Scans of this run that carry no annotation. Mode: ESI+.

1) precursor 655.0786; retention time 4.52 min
# mass/charge | norm. int.
89.054 | 2
133.083 | 8
146.090 | 2
177.109 | 10
181.045 | 4
221.133 | 2
243.153 | 3
249.105 | 3
327.202 | 2
337.102 | 100
338.106 | 86
339.109 | 18

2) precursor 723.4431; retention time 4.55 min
# mass/charge | norm. int.
107.044 | 46
133.063 | 20
144.076 | 6
149.055 | 38
177.090 | 10
177.110 | 13
178.089 | 7
207.133 | 6
215.139 | 7
221.138 | 8
227.179 | 6
237.090 | 9
241.153 | 6
247.167 | 9
253.080 | 18
255.106 | 14
259.166 | 5
261.182 | 9
277.120 | 71
278.119 | 24
295.131 | 47
296.093 | 5
296.131 | 11
297.149 | 27
298.152 | 9
313.137 | 14
327.205 | 6
337.253 | 15
355.259 | 100
356.261 | 36
373.272 | 77
374.272 | 8
409.120 | 6
435.132 | 6
491.301 | 7
569.221 | 6

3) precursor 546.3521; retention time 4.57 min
# mass/charge | norm. int.
89.055 | 6
133.083 | 20
155.098 | 2
156.074 | 5
177.108 | 12
221.138 | 4
233.077 | 15
283.174 | 4
337.102 | 100
338.105 | 19
339.107 | 3
415.249 | 2
431.272 | 2
492.323 | 5
510.327 | 4
511.331 | 3
528.341 | 7
546.352 | 37

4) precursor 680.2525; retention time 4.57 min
# mass/charge | norm. int.
337.102 | 44
338.106 | 8
365.133 | 100
365.187 | 2
366.138 | 20
367.143 | 3

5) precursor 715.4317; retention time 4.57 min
# mass/charge | norm. int.
89.055 | 19
113.052 | 8
117.090 | 15
133.024 | 7
133.084 | 86
144.076 | 9
166.088 | 14
175.091 | 7
177.110 | 100
221.134 | 37
230.147 | 8
252.168 | 8
265.161 | 9
283.181 | 11
301.844 | 10
314.857 | 7
322.191 | 7
325.091 | 7
327.192 | 12
337.106 | 12
353.209 | 10
359.148 | 8
365.160 | 9
397.225 | 9
399.066 | 16
417.156 | 8
447.127 | 8
447.284 | 8
459.279 | 9
481.251 | 7
542.128 | 7
563.658 | 8
616.366 | 8
663.396 | 7
680.397 | 8
711.417 | 9

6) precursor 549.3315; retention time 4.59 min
# mass/charge | norm. int.
89.055 | 4
102.063 | 3
133.082 | 23
155.095 | 3
177.109 | 12
221.136 | 6
233.077 | 9
234.079 | 2
239.144 | 2
283.172 | 4
337.102 | 100
338.108 | 21
339.107 | 4
365.135 | 4
393.212 | 2
510.328 | 3
528.344 | 2
546.358 | 10
547.359 | 10

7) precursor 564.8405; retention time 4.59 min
# mass/charge | norm. int.
89.056 | 8
102.063 | 2
124.074 | 2
133.083 | 15
166.087 | 2
177.109 | 17
190.116 | 3
210.115 | 2
221.134 | 6
239.148 | 2
249.145 | 4
251.158 | 9
265.160 | 2
283.172 | 7
337.102 | 100
338.106 | 23
437.235 | 2
563.326 | 2

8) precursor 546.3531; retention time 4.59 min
# mass/charge | norm. int.
133.080 | 6
177.106 | 8
233.074 | 6
234.078 | 3
283.172 | 3
337.102 | 100
338.107 | 20
528.341 | 5
546.349 | 13

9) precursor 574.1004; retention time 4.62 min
# mass/charge | norm. int.
89.055 | 7
113.055 | 9
117.087 | 3
124.075 | 6
131.071 | 3
133.082 | 52
134.085 | 4
155.096 | 8
166.085 | 3
173.080 | 3
175.093 | 8
177.110 | 41
178.113 | 6
210.115 | 4
214.119 | 3
221.133 | 11
222.143 | 3
233.076 | 10
243.149 | 3
252.161 | 3
255.153 | 3
261.108 | 13
283.174 | 7
305.149 | 3
309.191 | 3
327.199 | 5
337.101 | 36
338.102 | 7
347.150 | 4
365.132 | 100
366.135 | 15
437.246 | 3
479.247 | 3
525.277 | 4
526.285 | 3
537.373 | 3

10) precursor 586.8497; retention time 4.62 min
# mass/charge | norm. int.
87.038 | 9
89.057 | 31
102.062 | 9
117.089 | 8
124.072 | 5
131.065 | 9
133.082 | 100
134.081 | 11
146.090 | 5
164.103 | 6
166.087 | 12
168.104 | 8
177.110 | 62
178.113 | 11
188.101 | 6
210.115 | 5
221.136 | 23
239.146 | 13
265.160 | 11
283.174 | 28
327.199 | 9
343.164 | 9
349.188 | 5
365.142 | 6
393.215 | 9
397.240 | 6
419.217 | 6
437.233 | 10
462.200 | 18
463.211 | 16
464.212 | 11
465.219 | 7
481.261 | 8
503.312 | 7
569.297 | 7
585.260 | 9

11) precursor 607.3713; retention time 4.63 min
# mass/charge | norm. int.
89.056 | 13
102.063 | 9
111.066 | 4
124.077 | 5
131.065 | 8
133.082 | 100
134.086 | 4
144.073 | 11
146.090 | 10
155.093 | 7
166.087 | 18
175.093 | 6
177.110 | 53
178.111 | 7
188.103 | 9
199.125 | 8
212.130 | 5
219.119 | 5
221.136 | 30
239.144 | 6
254.138 | 4
283.172 | 12
284.183 | 6
293.162 | 4
295.154 | 4
309.192 | 6
327.199 | 6
337.101 | 23
349.181 | 5
353.216 | 4
365.134 | 11
393.206 | 6
438.235 | 4
459.280 | 4
481.256 | 8
525.279 | 5

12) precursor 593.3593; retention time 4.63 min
# mass/charge | norm. int.
87.040 | 5
89.055 | 18
113.056 | 4
115.073 | 3
124.081 | 4
131.066 | 8
133.082 | 46
134.085 | 8
135.091 | 3
159.100 | 4
166.090 | 4
175.094 | 8
177.110 | 38
178.111 | 4
188.101 | 9
221.133 | 15
232.125 | 3
239.145 | 7
245.133 | 5
254.134 | 3
265.164 | 4
277.179 | 13
281.138 | 6
283.174 | 9
309.189 | 6
327.203 | 5
337.103 | 17
338.106 | 5
349.176 | 3
365.135 | 100
366.138 | 18
367.195 | 3
371.223 | 4
397.246 | 4
437.235 | 3
591.337 | 3

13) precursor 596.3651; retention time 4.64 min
# mass/charge | norm. int.
80.049 | 4
89.053 | 22
102.063 | 12
117.087 | 7
131.066 | 4
133.081 | 100
134.091 | 9
144.074 | 6
146.088 | 7
155.097 | 13
166.088 | 16
168.108 | 6
177.109 | 60
178.111 | 6
179.115 | 4
188.102 | 8
199.126 | 5
221.136 | 17
222.142 | 4
239.147 | 8
251.152 | 9
265.163 | 7
283.175 | 20
327.198 | 5
331.170 | 5
337.100 | 10
338.108 | 5
353.217 | 5
365.134 | 54
366.138 | 18
371.229 | 5
393.207 | 5
415.250 | 5
438.244 | 6
547.334 | 4
569.307 | 4

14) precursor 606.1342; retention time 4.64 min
# mass/charge | norm. int.
87.038 | 12
89.056 | 23
102.064 | 7
117.088 | 6
124.075 | 11
131.066 | 13
133.082 | 100
144.073 | 19
146.090 | 11
155.093 | 13
159.099 | 10
166.085 | 7
175.092 | 12
177.109 | 87
178.113 | 10
188.099 | 8
199.120 | 9
210.115 | 9
221.136 | 24
223.150 | 5
232.125 | 11
239.146 | 11
265.167 | 9
283.172 | 23
293.139 | 7
309.185 | 11
327.199 | 9
337.101 | 16
349.181 | 4
353.206 | 9
365.132 | 19
366.133 | 6
375.201 | 4
393.207 | 5
415.252 | 5
526.279 | 4

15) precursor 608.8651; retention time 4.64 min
# mass/charge | norm. int.
89.057 | 14
102.065 | 14
117.087 | 8
124.076 | 6
131.066 | 7
133.082 | 100
144.073 | 11
161.113 | 7
166.088 | 8
168.105 | 6
175.094 | 11
177.109 | 72
178.114 | 8
188.098 | 12
199.119 | 6
219.115 | 8
221.136 | 30
238.162 | 6
243.151 | 5
265.160 | 9
267.152 | 7
283.173 | 15
305.157 | 6
309.186 | 13
327.199 | 8
337.102 | 42
338.107 | 16
353.216 | 6
365.134 | 13
366.138 | 7
371.216 | 5
397.247 | 6
415.253 | 8
437.238 | 7
481.268 | 7
503.304 | 6

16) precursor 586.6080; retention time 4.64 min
# mass/charge | norm. int.
89.055 | 17
107.042 | 10
131.119 | 9
133.081 | 74
133.112 | 9
134.083 | 16
144.076 | 10
167.080 | 9
177.109 | 91
188.097 | 9
199.085 | 10
210.111 | 9
221.135 | 30
265.158 | 10
267.156 | 9
274.141 | 11
283.169 | 27
305.154 | 8
309.187 | 10
337.113 | 11
338.146 | 8
361.257 | 9
365.129 | 14
373.717 | 8
404.202 | 9
419.218 | 16
420.669 | 8
462.201 | 79
463.207 | 100
464.206 | 34
503.306 | 13
520.203 | 13
525.284 | 10
547.340 | 9
569.313 | 9
573.362 | 9

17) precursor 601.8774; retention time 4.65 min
# mass/charge | norm. int.
89.057 | 18
102.061 | 9
113.060 | 5
117.060 | 5
117.087 | 13
131.072 | 5
133.083 | 100
155.096 | 10
166.086 | 7
168.103 | 7
175.094 | 8
177.109 | 92
188.102 | 10
215.124 | 5
221.141 | 16
232.126 | 7
235.075 | 5
239.151 | 11
261.104 | 8
265.160 | 6
283.173 | 25
285.174 | 6
289.138 | 7
309.189 | 9
327.204 | 11
337.101 | 16
359.150 | 7
365.133 | 26
366.141 | 5
371.230 | 5
394.214 | 5
407.052 | 5
430.244 | 5
437.239 | 6
449.232 | 5
584.886 | 5

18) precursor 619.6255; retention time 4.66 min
# mass/charge | norm. int.
80.051 | 5
87.037 | 5
89.056 | 20
102.064 | 24
117.088 | 6
131.067 | 9
133.081 | 100
144.075 | 14
145.045 | 5
155.094 | 22
159.105 | 5
166.086 | 17
175.092 | 10
177.110 | 61
178.112 | 13
221.134 | 19
232.121 | 7
239.150 | 7
243.143 | 10
254.137 | 7
265.159 | 10
283.176 | 21
287.162 | 5
303.126 | 5
303.154 | 5
307.158 | 5
309.195 | 9
327.197 | 6
337.101 | 13
349.183 | 9
353.221 | 11
371.224 | 5
407.280 | 5
415.251 | 6
464.215 | 5
525.287 | 6

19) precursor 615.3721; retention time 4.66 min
# mass/charge | norm. int.
87.037 | 10
89.054 | 28
115.071 | 16
124.078 | 6
132.074 | 7
133.083 | 100
134.083 | 9
146.090 | 10
166.086 | 11
168.105 | 8
177.110 | 52
188.101 | 6
191.067 | 6
195.120 | 5
199.121 | 8
208.132 | 7
219.124 | 9
221.132 | 8
239.150 | 7
243.149 | 9
246.135 | 5
263.143 | 7
265.163 | 10
282.187 | 5
283.171 | 15
297.138 | 5
309.190 | 8
337.103 | 20
347.168 | 5
349.181 | 8
353.208 | 7
429.259 | 6
437.239 | 8
593.842 | 8
604.067 | 5
613.345 | 19

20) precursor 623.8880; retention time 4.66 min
# mass/charge | norm. int.
89.056 | 18
102.064 | 5
117.087 | 7
124.078 | 13
131.066 | 9
133.082 | 100
134.087 | 13
145.045 | 5
155.096 | 5
159.095 | 5
166.087 | 6
168.103 | 5
175.095 | 8
177.110 | 54
188.099 | 8
199.094 | 5
199.118 | 6
219.118 | 8
221.135 | 21
232.127 | 5
239.150 | 8
283.171 | 9
307.119 | 6
307.188 | 8
309.183 | 7
310.205 | 7
313.163 | 10
327.192 | 6
337.101 | 12
338.097 | 5
349.182 | 7
353.211 | 6
393.206 | 9
407.054 | 5
407.279 | 7
622.030 | 5

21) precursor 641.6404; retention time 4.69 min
# mass/charge | norm. int.
89.055 | 14
133.082 | 100
143.101 | 5
146.095 | 5
155.094 | 5
168.103 | 5
175.091 | 6
177.108 | 48
188.098 | 5
196.079 | 4
199.088 | 4
201.091 | 4
203.127 | 5
210.111 | 5
219.119 | 6
221.136 | 11
222.137 | 5
232.123 | 5
233.075 | 8
239.146 | 5
254.138 | 5
265.160 | 6
266.076 | 5
283.173 | 31
289.168 | 4
309.186 | 5
325.192 | 7
327.197 | 9
337.102 | 14
338.106 | 7
371.230 | 4
405.178 | 8
410.180 | 4
429.259 | 5
452.248 | 4
503.307 | 5

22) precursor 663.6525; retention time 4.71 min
# mass/charge | norm. int.
80.047 | 7
89.055 | 33
113.056 | 8
133.083 | 100
135.085 | 7
177.043 | 7
177.109 | 100
178.109 | 9
188.100 | 11
199.122 | 7
201.075 | 7
219.122 | 9
221.136 | 20
225.111 | 12
238.165 | 12
239.145 | 14
243.154 | 9
254.133 | 7
265.159 | 8
280.143 | 9
283.171 | 32
284.119 | 7
298.140 | 7
309.188 | 7
327.192 | 7
327.233 | 7
337.101 | 29
349.195 | 9
351.143 | 16
365.134 | 18
440.736 | 7
451.834 | 10
483.263 | 10
559.152 | 6
648.344 | 7
661.365 | 8

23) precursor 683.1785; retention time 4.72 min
# mass/charge | norm. int.
89.055 | 30
102.062 | 8
117.085 | 7
124.078 | 10
131.064 | 11
133.082 | 93
144.072 | 7
146.091 | 23
155.092 | 6
168.103 | 8
175.091 | 9
177.111 | 85
178.110 | 13
188.099 | 8
190.115 | 11
195.119 | 6
199.122 | 8
210.114 | 6
219.122 | 7
221.133 | 42
232.123 | 6
239.146 | 10
243.122 | 6
263.144 | 6
265.163 | 11
283.171 | 20
309.194 | 13
337.104 | 61
338.105 | 48
349.185 | 7
365.135 | 87
366.137 | 100
367.138 | 17
397.237 | 11
481.254 | 6
569.319 | 6

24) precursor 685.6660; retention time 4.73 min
# mass/charge | norm. int.
80.052 | 12
87.040 | 18
89.055 | 20
117.086 | 12
124.078 | 13
131.063 | 11
133.084 | 86
146.090 | 17
155.094 | 18
166.098 | 12
167.066 | 15
175.096 | 27
177.110 | 100
188.104 | 19
212.804 | 11
217.107 | 11
221.134 | 42
243.147 | 27
283.172 | 29
284.176 | 13
287.140 | 16
309.192 | 18
327.197 | 17
336.856 | 11
337.103 | 24
347.184 | 18
353.211 | 15
369.095 | 12
371.221 | 15
397.229 | 11
445.234 | 16
474.188 | 11
502.336 | 14
522.153 | 11
602.302 | 15
683.705 | 14

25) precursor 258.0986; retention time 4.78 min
# mass/charge | norm. int.
105.029 | 100
106.032 | 13
160.987 | 3
163.072 | 30
164.075 | 8
179.001 | 3
197.010 | 7
215.020 | 15

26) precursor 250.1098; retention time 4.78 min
# mass/charge | norm. int.
81.071 | 6
99.021 | 7
105.029 | 61
107.029 | 5
108.029 | 4
117.035 | 15
134.043 | 27
135.045 | 16
145.095 | 4
147.043 | 5
163.017 | 10
163.075 | 16
165.016 | 11
167.021 | 4
175.012 | 5
177.070 | 5
181.029 | 8
182.047 | 100
183.034 | 6
183.052 | 5
193.978 | 6
194.045 | 9
199.012 | 5
199.042 | 78
200.049 | 10
203.051 | 7
205.049 | 8
209.062 | 5
221.065 | 17
230.099 | 5
233.032 | 5
237.063 | 4
239.073 | 62
240.072 | 6
241.074 | 7
250.107 | 7

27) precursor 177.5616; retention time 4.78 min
# mass/charge | norm. int.
77.034 | 16
91.051 | 8
92.053 | 5
96.991 | 6
105.029 | 100
106.030 | 5
112.986 | 16
117.062 | 8
121.084 | 5
123.062 | 5
133.015 | 4
133.105 | 5
134.019 | 5
149.981 | 7
151.025 | 9
165.038 | 6
167.017 | 5

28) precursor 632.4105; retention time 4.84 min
# mass/charge | norm. int.
89.055 | 10
117.086 | 7
131.065 | 4
133.082 | 36
151.062 | 4
159.097 | 4
175.092 | 4
177.110 | 25
178.114 | 6
221.112 | 6
222.140 | 5
223.172 | 5
251.811 | 4
283.173 | 5
317.145 | 7
335.112 | 4
337.248 | 6
353.220 | 4
355.260 | 100
356.265 | 23
373.270 | 38
374.276 | 18
387.189 | 5
395.079 | 5
428.256 | 11
430.235 | 4
431.265 | 5
449.271 | 5
464.215 | 4
465.253 | 6
483.258 | 6
509.252 | 4
545.095 | 4
587.285 | 11
622.396 | 4
623.410 | 6

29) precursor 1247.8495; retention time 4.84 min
# mass/charge | norm. int.
131.068 | 3
355.259 | 9
356.269 | 5
373.271 | 6
374.280 | 6
391.290 | 4
415.253 | 3
426.325 | 5
427.318 | 8
429.257 | 6
431.273 | 100
432.273 | 16
433.281 | 6
449.283 | 29
450.285 | 16
563.281 | 3
601.402 | 3
632.417 | 4
632.912 | 9
633.407 | 5
633.810 | 3
636.824 | 3
817.587 | 5
818.577 | 5
836.562 | 7
837.058 | 5
837.545 | 12
838.473 | 3
838.539 | 5
839.558 | 100
840.044 | 3
840.565 | 83
841.553 | 20
842.543 | 4
843.338 | 3
855.513 | 4

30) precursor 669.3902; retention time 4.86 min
# mass/charge | norm. int.
133.082 | 7
163.071 | 2
177.108 | 5
240.126 | 3
258.096 | 6
261.107 | 100
262.112 | 14
355.260 | 3
395.239 | 3
667.361 | 3
669.381 | 23

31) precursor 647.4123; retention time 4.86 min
# mass/charge | norm. int.
105.029 | 15
117.088 | 8
133.081 | 5
149.058 | 3
163.072 | 100
164.074 | 9
177.108 | 4
239.125 | 16
337.102 | 10

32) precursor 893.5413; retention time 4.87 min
# mass/charge | norm. int.
89.055 | 20
113.057 | 7
115.072 | 8
117.086 | 14
133.082 | 100
139.070 | 7
144.072 | 9
161.118 | 7
175.094 | 11
177.108 | 71
178.104 | 8
199.124 | 18
203.122 | 11
221.135 | 24
222.137 | 7
234.141 | 8
239.148 | 10
243.150 | 8
254.143 | 8
261.106 | 8
265.160 | 12
267.175 | 7
286.183 | 7
309.197 | 10
310.190 | 8
311.195 | 7
335.209 | 10
353.206 | 9
371.229 | 9
373.274 | 8
397.237 | 10
449.288 | 11
468.795 | 7
484.302 | 7
485.224 | 7
685.348 | 11

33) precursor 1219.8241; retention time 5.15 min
# mass/charge | norm. int.
335.233 | 6
353.245 | 28
354.250 | 5
355.256 | 3
371.254 | 13
372.259 | 6
389.268 | 58
390.273 | 20
391.278 | 2
407.277 | 56
408.283 | 15
409.286 | 5
795.537 | 14
796.571 | 4
797.544 | 4
813.548 | 100
814.552 | 53
814.828 | 2
815.560 | 16
816.557 | 3

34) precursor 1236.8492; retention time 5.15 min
# mass/charge | norm. int.
353.244 | 6
354.248 | 4
389.263 | 7
390.272 | 2
407.277 | 46
408.282 | 9
409.279 | 2
424.304 | 100
425.306 | 26
426.313 | 3
429.256 | 10
430.256 | 2
629.380 | 2
629.884 | 4
813.549 | 47
814.550 | 17
815.556 | 8
830.573 | 36
831.588 | 19
832.584 | 7
833.562 | 3
835.532 | 14
836.555 | 3
836.607 | 2
1035.405 | 2

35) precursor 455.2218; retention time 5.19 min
# mass/charge | norm. int.
106.070 | 4
127.072 | 5
134.104 | 6
135.079 | 4
147.115 | 4
153.052 | 6
157.066 | 4
160.985 | 7
175.119 | 5
181.050 | 5
189.055 | 4
209.127 | 5
211.081 | 14
213.160 | 4
223.151 | 5
227.101 | 6
227.125 | 11
229.095 | 12
230.108 | 6
244.112 | 4
247.101 | 25
248.112 | 5
249.097 | 5
253.185 | 5
261.067 | 4
267.109 | 12
270.133 | 5
274.117 | 6
285.116 | 19
286.124 | 10
319.054 | 4
321.130 | 5
350.152 | 4
391.164 | 5
399.192 | 4
455.225 | 100

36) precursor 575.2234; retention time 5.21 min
# mass/charge | norm. int.
89.054 | 2
131.059 | 2
133.080 | 4
147.115 | 2
163.026 | 2
177.109 | 3
233.075 | 3
259.089 | 3
261.106 | 47
262.111 | 6
263.158 | 2
337.102 | 100
338.106 | 17
365.134 | 38
366.141 | 5
367.208 | 2
504.308 | 9
505.323 | 3

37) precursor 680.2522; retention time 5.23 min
# mass/charge | norm. int.
133.084 | 4
337.102 | 53
338.106 | 13
365.134 | 100
366.137 | 25
367.138 | 4

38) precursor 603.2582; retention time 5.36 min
# mass/charge | norm. int.
85.094 | 4
86.097 | 4
87.040 | 4
89.045 | 3
106.090 | 3
124.078 | 3
133.081 | 6
137.057 | 3
148.072 | 5
149.098 | 3
166.081 | 3
175.102 | 3
193.107 | 4
194.078 | 6
221.135 | 4
227.115 | 7
237.104 | 4
259.092 | 4
261.109 | 23
262.107 | 5
263.165 | 3
285.138 | 4
287.135 | 10
289.140 | 4
291.119 | 4
291.155 | 6
337.103 | 3
365.132 | 100
366.139 | 16
374.079 | 3
390.175 | 3
395.190 | 3
408.202 | 4
409.227 | 3
451.017 | 3
479.119 | 5

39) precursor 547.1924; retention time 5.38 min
# mass/charge | norm. int.
177.110 | 2
233.074 | 14
337.103 | 100
338.108 | 15
339.107 | 3
545.362 | 2

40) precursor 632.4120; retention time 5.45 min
# mass/charge | norm. int.
337.250 | 4
355.262 | 100
356.266 | 28
357.267 | 4
373.272 | 40
374.273 | 10
375.276 | 3
391.283 | 2
410.258 | 4
419.261 | 5
428.266 | 7
428.769 | 3
437.272 | 9
437.771 | 2
447.240 | 7
448.239 | 3
463.234 | 2
465.251 | 14
466.251 | 2
483.268 | 4
605.387 | 2
614.400 | 5
614.896 | 3
623.405 | 6
623.905 | 6
632.412 | 7

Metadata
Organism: Homo sapiens
Instrument: maXis
Study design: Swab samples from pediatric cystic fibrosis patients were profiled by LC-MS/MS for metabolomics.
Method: maXis LC-MS/MS
Clinical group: pediatric cystic fibrosis
Study: Pediatric CF samples
